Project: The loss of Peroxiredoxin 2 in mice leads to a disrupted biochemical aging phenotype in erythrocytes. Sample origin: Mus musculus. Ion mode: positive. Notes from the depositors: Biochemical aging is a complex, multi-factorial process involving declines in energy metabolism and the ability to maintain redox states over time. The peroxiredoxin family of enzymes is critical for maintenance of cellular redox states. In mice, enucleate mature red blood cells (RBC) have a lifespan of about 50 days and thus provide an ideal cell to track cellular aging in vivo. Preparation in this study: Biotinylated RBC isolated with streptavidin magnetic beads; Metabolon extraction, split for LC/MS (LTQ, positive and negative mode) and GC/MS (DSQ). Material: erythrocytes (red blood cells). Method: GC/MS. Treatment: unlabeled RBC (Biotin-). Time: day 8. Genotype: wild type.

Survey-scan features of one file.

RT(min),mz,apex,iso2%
13.88,78.1,6.7e4,-
13.88,265.1,6.7e4,-
13.88,206.1,1.4e5,-
13.89,146.3,1.2e5,-
13.90,119.1,6.5e4,-
13.91,299.2,1.5e5,-
13.91,72.2,1.0e5,-
13.91,163.0,7.0e4,-
13.91,133.0,1.4e5,-
13.91,221.1,1.2e5,-
13.91,149.1,7.0e4,-
13.91,264.8,6.9e4,-
13.91,295.2,6.8e4,-
13.92,340.4,7.0e4,-
13.92,192.0,6.6e4,-
13.92,339.0,6.5e4,-
13.93,280.4,8.5e4,-
13.93,67.0,7.2e4,-
13.94,119.2,8.7e4,-
13.94,72.1,7.1e4,-
13.95,355.1,1.1e5,-
13.96,401.1,8.1e4,-
13.97,205.5,9.3e4,-
13.97,266.7,6.1e4,-
13.98,298.9,1.4e5,-
13.98,190.4,8.4e4,-
13.98,355.3,7.3e4,-
13.98,211.2,7.0e4,-
13.98,93.0,6.8e4,-
13.98,205.1,8.2e4,-
13.99,253.1,9.5e4,-
13.99,191.9,6.1e4,-
14.00,342.0,1.2e5,-
14.00,148.1,1.1e5,-
14.00,96.8,7.5e4,-
14.01,146.5,1.8e5,-
14.01,415.1,6.2e4,-
14.01,96.1,1.4e5,-
14.01,354.9,1.0e5,-
14.01,265.1,6.5e4,-
14.02,204.0,8.3e4,-
14.02,57.2,7.5e4,-
14.03,327.0,1.1e5,-
14.04,205.7,1.3e5,-
14.04,72.4,1.2e5,-
14.04,59.1,7.5e4,-
14.04,72.0,6.7e4,-
14.05,253.0,8.0e4,-
14.05,205.4,1.1e5,-
14.06,340.4,6.5e4,-
14.07,204.8,6.8e4,-
14.07,355.1,1.5e5,-
14.07,146.6,1.4e5,-
14.07,149.0,1.0e5,-
14.08,265.2,1.1e5,-
14.08,195.1,7.1e4,-
14.09,72.1,9.4e4,-
14.09,103.0,6.8e4,-
14.10,205.6,1.1e5,-
14.10,190.5,6.3e4,-
14.10,192.8,9.8e4,-
14.10,222.2,6.9e4,-
14.11,132.8,7.4e4,-
14.11,221.4,8.2e4,-
14.11,135.1,7.3e4,-
14.11,204.8,6.7e4,-
14.12,129.2,8.5e4,-
14.12,327.1,1.2e5,-
14.13,298.8,8.8e4,-
14.13,93.1,7.7e4,-
14.13,192.0,6.9e4,-
14.14,325.1,1.1e5,-
14.14,206.1,1.3e5,-
14.15,95.6,8.9e4,-
14.15,56.0,8.7e4,-
14.15,57.2,7.2e4,-
14.15,279.2,6.8e4,-
14.15,132.2,6.4e4,-
14.16,96.9,6.7e4,-
14.17,194.3,6.3e4,-
14.17,146.2,7.2e4,-
14.17,326.1,6.5e4,-
14.17,415.1,6.3e4,-
14.17,128.7,6.2e4,-
14.18,77.1,1.1e5,-
14.18,119.4,7.0e4,-
14.18,149.1,1.1e5,-
14.19,429.2,1.2e5,-
14.19,190.5,7.9e4,-
14.19,300.2,7.4e4,-
14.19,115.1,7.2e4,-
14.19,189.2,6.6e4,-
14.19,342.5,6.6e4,-
14.20,205.2,1.0e5,-
14.20,69.1,7.8e4,-
14.21,146.5,1.7e5,-
14.22,162.9,7.6e4,-
14.22,204.3,7.3e4,-
14.25,95.2,6.4e4,-
14.25,280.4,1.1e5,-
14.25,223.2,6.2e4,-
14.26,300.1,6.2e4,-
14.27,72.1,9.1e4,-
14.27,401.2,7.5e4,-
14.27,415.1,7.1e4,-
14.28,265.0,1.2e5,-
14.28,430.1,8.0e4,-
14.28,194.2,7.6e4,-
14.29,129.0,7.2e4,-
14.29,119.0,7.0e4,-
14.29,340.1,6.8e4,-
14.30,204.9,1.0e5,-
14.30,251.1,7.0e4,-
14.30,97.0,6.1e4,-
14.30,280.1,8.9e4,-
14.30,401.8,6.5e4,-
14.31,205.7,1.5e5,-
14.31,135.1,1.3e5,-
14.31,131.1,8.5e4,-
14.32,340.7,2.4e5,-
14.32,71.3,6.5e4,-
14.32,249.0,1.1e5,-
14.32,280.4,1.0e5,-
14.32,57.0,7.1e4,-
14.32,133.4,8.4e4,-
14.32,81.1,6.3e4,-
14.33,295.3,7.4e4,-
14.33,146.1,6.9e4,-
14.33,429.7,7.3e4,-
14.33,339.1,6.3e4,-
14.34,69.1,7.9e4,-
14.34,222.1,6.6e4,-
14.34,149.1,9.1e4,-
14.35,197.2,7.6e4,-
14.35,95.1,6.8e4,-
14.35,219.1,6.3e4,-
14.35,121.0,6.2e4,-
14.35,223.1,8.3e4,-
14.35,300.2,7.0e4,-
14.35,431.2,6.4e4,-
14.36,132.2,9.9e4,-
14.36,135.0,9.3e4,-
14.36,415.2,8.5e4,-
14.36,77.5,6.8e4,-
14.37,253.1,7.4e4,-
14.37,130.9,6.6e4,-
14.38,133.1,1.8e5,-
14.38,219.2,7.1e4,-
14.38,268.1,6.2e4,-
14.39,165.2,7.0e4,-
14.39,57.4,6.9e4,-
14.40,129.3,7.4e4,-
14.40,328.8,6.3e4,-
14.40,251.0,9.2e4,-
14.40,178.2,7.6e4,-
14.40,116.5,6.7e4,-
14.40,169.2,1.6e5,-
14.40,299.1,1.6e5,-
14.40,315.1,1.1e5,-
14.40,204.8,8.2e4,-
14.40,230.4,7.1e4,-
14.41,414.9,8.5e4,-
14.41,91.2,6.2e4,-
14.41,204.3,7.0e4,-
14.41,265.9,6.5e4,-
14.41,401.1,6.1e4,-
14.42,194.2,6.9e4,-
14.42,266.6,8.4e4,-
14.42,145.2,7.2e4,-
14.42,72.2,1.9e5,-
14.42,96.8,6.4e4,-
14.43,103.2,6.7e4,-
14.43,206.2,2.8e5,-
14.44,356.1,7.4e4,-
14.44,211.2,7.1e4,-
14.44,210.1,9.9e4,-
14.44,248.9,8.9e4,-
14.44,489.3,6.1e4,-
14.44,71.2,1.3e5,-
14.45,55.2,8.5e4,-
14.45,96.2,1.9e5,-
14.45,327.9,6.8e4,-
14.46,430.2,7.8e4,-
14.47,239.0,9.8e4,-
14.47,340.3,1.3e5,-
14.47,69.1,7.9e4,-
14.47,102.9,6.6e4,-
14.48,129.1,6.9e4,-
14.48,72.2,1.8e5,-
14.48,223.0,6.8e4,-
14.49,135.1,1.2e5,-
14.49,355.2,1.7e5,-
14.49,266.1,8.3e4,-
14.49,146.6,2.0e5,-
14.49,205.7,1.6e5,-
14.49,177.1,1.0e5,-
14.49,162.8,6.6e4,-
14.50,59.1,1.0e5,-
14.50,132.5,9.0e4,-
14.50,81.1,8.5e4,-
